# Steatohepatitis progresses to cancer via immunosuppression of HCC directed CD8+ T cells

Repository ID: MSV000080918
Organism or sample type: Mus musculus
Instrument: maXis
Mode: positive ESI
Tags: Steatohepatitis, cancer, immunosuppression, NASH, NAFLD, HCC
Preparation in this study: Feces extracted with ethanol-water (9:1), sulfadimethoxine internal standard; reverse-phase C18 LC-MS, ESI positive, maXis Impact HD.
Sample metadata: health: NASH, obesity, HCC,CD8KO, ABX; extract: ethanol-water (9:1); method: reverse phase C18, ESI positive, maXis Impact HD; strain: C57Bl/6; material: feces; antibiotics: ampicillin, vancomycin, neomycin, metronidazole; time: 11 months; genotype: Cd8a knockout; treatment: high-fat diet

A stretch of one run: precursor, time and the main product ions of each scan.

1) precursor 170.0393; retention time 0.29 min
mass	intensity [%]
84.078	1
89.003	2
95.062	2
113.068	1
119.022	2
124.937	1
151.048	6
152.002	1
152.030	36
152.071	3
153.043	2
154.019	2
156.071	1
170.036	100

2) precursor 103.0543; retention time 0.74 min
mass	intensity [%]
86.097	5
95.047	5
103.054	100

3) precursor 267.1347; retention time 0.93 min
mass	intensity [%]
110.071	13
120.080	61
121.083	13
123.055	4
136.077	4
137.047	100
138.050	4
152.057	25
153.063	4
179.119	3
182.081	4
188.048	4
223.105	4
267.134	26

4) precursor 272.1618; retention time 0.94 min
mass	intensity [%]
86.085	12
86.099	20
110.071	28
127.088	53
139.050	18
155.080	46
156.085	15
157.133	18
173.093	12
175.141	14
215.144	23
255.066	13
255.144	18
272.165	100

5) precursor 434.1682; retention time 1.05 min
mass	intensity [%]
116.074	3
120.081	12
137.047	100
138.048	7
166.086	21
174.061	2
187.069	2
187.113	2
217.117	3
217.155	2
229.161	2
233.148	2
269.090	17
432.249	7

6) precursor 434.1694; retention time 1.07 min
mass	intensity [%]
120.082	5
121.086	3
137.046	100
138.048	7
143.115	4
166.086	17
173.094	3
203.143	3
217.154	9
233.149	4
269.089	20
270.089	3
432.210	8
432.245	8

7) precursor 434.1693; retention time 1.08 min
mass	intensity [%]
84.079	3
101.072	4
120.080	10
137.047	100
138.050	5
166.084	11
185.092	3
187.105	4
217.156	10
262.105	3
269.088	22
300.158	4
432.209	8
432.242	12

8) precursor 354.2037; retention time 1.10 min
mass	intensity [%]
110.070	32
120.082	48
136.076	31
143.120	34
149.062	13
166.087	63
167.088	16
188.065	35
189.124	100
193.099	19
215.130	15
335.192	16
352.199	53
354.206	15

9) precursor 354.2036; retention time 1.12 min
mass	intensity [%]
110.073	24
120.080	29
132.104	37
136.076	20
143.119	33
166.088	68
187.109	31
188.068	49
189.123	100
193.101	16
215.137	19
221.085	16
235.119	19
352.201	45

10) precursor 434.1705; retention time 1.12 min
mass	intensity [%]
86.098	8
120.080	20
137.046	100
138.052	8
166.088	26
175.112	5
217.122	7
217.156	17
233.151	6
267.137	9
269.089	15
270.093	5
272.159	7
432.237	15

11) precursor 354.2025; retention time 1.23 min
mass	intensity [%]
110.071	19
120.080	13
136.078	27
143.116	52
166.088	21
187.109	9
188.068	20
189.123	100
215.143	16
235.120	9
263.232	9
316.176	9
334.132	12
352.193	39

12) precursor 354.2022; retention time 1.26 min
mass	intensity [%]
110.072	22
120.080	47
132.103	27
143.120	37
156.079	15
165.054	9
166.087	25
167.087	8
187.109	26
188.069	26
189.123	100
193.103	9
334.189	8
352.199	45

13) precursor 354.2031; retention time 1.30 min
mass	intensity [%]
110.072	22
120.081	30
136.075	14
143.118	42
166.067	15
166.087	33
169.095	14
187.110	28
188.069	11
189.126	100
215.141	31
316.178	15
335.190	11
352.199	63

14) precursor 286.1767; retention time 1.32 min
mass	intensity [%]
86.097	17
117.076	17
129.064	15
130.114	14
136.075	15
141.101	30
143.116	26
152.057	25
154.055	15
156.073	15
169.096	32
189.126	27
215.142	30
286.174	100

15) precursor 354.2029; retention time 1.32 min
mass	intensity [%]
86.097	17
110.073	23
120.081	24
129.106	14
132.100	26
143.117	24
166.084	42
187.109	24
189.124	100
233.101	14
235.113	13
334.189	15
352.161	12
352.202	63

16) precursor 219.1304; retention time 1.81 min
mass	intensity [%]
86.096	51
110.072	21
111.079	7
116.068	6
120.078	5
156.078	71
157.080	13
157.134	100
158.137	7
162.101	5
185.128	27
191.128	5
215.137	6
219.131	24

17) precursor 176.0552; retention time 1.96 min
mass	intensity [%]
99.044	28
114.038	16
114.064	18
115.022	22
115.055	22
117.058	21
130.068	33
132.081	100
136.059	64
146.062	21
147.093	19
153.053	63
158.060	15
160.043	71

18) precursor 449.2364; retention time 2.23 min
mass	intensity [%]
86.096	27
120.081	20
129.101	11
136.075	8
173.093	7
203.103	100
215.141	8
217.118	15
219.141	10
229.119	8
247.110	7
279.135	9
447.237	15
449.234	25

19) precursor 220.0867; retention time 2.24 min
mass	intensity [%]
87.027	38
106.065	36
115.021	28
133.033	12
157.075	14
160.043	100
175.089	17
177.102	45
192.116	12
197.084	13
203.095	11
205.098	30
209.092	32
220.086	17

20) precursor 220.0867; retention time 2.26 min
mass	intensity [%]
87.026	46
106.065	58
114.037	16
115.021	48
133.032	15
157.077	29
160.043	100
175.089	21
177.103	66
197.084	16
203.093	15
205.097	36
209.092	27
220.089	16

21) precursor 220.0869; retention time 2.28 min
mass	intensity [%]
87.026	45
106.065	62
114.038	12
115.021	48
132.080	13
133.032	14
157.075	26
160.043	100
175.087	20
177.103	61
197.084	21
205.097	35
209.093	36
220.086	17

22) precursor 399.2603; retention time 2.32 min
mass	intensity [%]
86.096	43
116.067	10
120.081	10
136.076	14
141.102	9
143.120	13
173.092	85
174.095	10
199.182	26
215.142	11
227.175	31
229.156	100
397.222	9
399.260	27

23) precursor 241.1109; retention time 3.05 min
mass	intensity [%]
86.096	76
87.027	21
106.065	21
114.036	31
115.020	31
129.101	17
139.111	40
146.062	12
160.045	62
167.108	100
192.117	16
209.095	14
218.160	17
224.119	14

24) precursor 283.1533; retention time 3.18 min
mass	intensity [%]
120.082	12
129.103	5
160.042	7
165.094	14
175.112	6
177.091	8
178.098	8
189.128	23
193.090	11
219.139	100
220.141	13
235.137	10
247.133	8
265.149	7

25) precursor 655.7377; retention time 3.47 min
mass	intensity [%]
106.066	25
126.021	27
160.044	28
191.086	27
324.138	100
335.238	56
460.251	46
462.268	45
463.273	27
478.261	84
479.265	32
480.275	37
496.270	39
514.213	37

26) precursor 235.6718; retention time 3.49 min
mass	intensity [%]
84.079	24
86.078	16
86.096	100
96.089	20
101.111	21
120.066	16
120.083	39
130.069	20
130.085	22
130.109	19
147.113	52
156.083	33
199.178	43
211.082	25

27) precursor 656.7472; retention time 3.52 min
mass	intensity [%]
126.023	21
174.058	18
191.087	22
324.137	43
337.251	24
460.249	21
462.268	100
463.271	32
478.261	48
480.278	54
481.281	19
496.274	25
498.287	34
514.213	27

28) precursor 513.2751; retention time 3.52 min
mass	intensity [%]
86.097	46
120.079	14
126.022	40
173.093	18
203.103	26
213.123	100
335.234	14
462.267	28
478.266	16
480.276	39
481.287	14
494.257	18
496.269	20
511.273	14

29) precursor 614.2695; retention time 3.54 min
mass	intensity [%]
136.076	19
148.004	32
213.124	21
229.156	17
337.254	39
462.266	100
463.269	53
480.277	41
498.282	43
520.275	40
533.322	18
534.219	30
536.242	34
538.279	21

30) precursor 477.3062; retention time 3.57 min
mass	intensity [%]
86.096	79
130.051	15
147.112	15
155.082	20
199.182	81
200.187	14
227.176	100
284.123	45
340.262	38
364.220	28
364.725	20
397.208	14
462.269	13
477.307	99
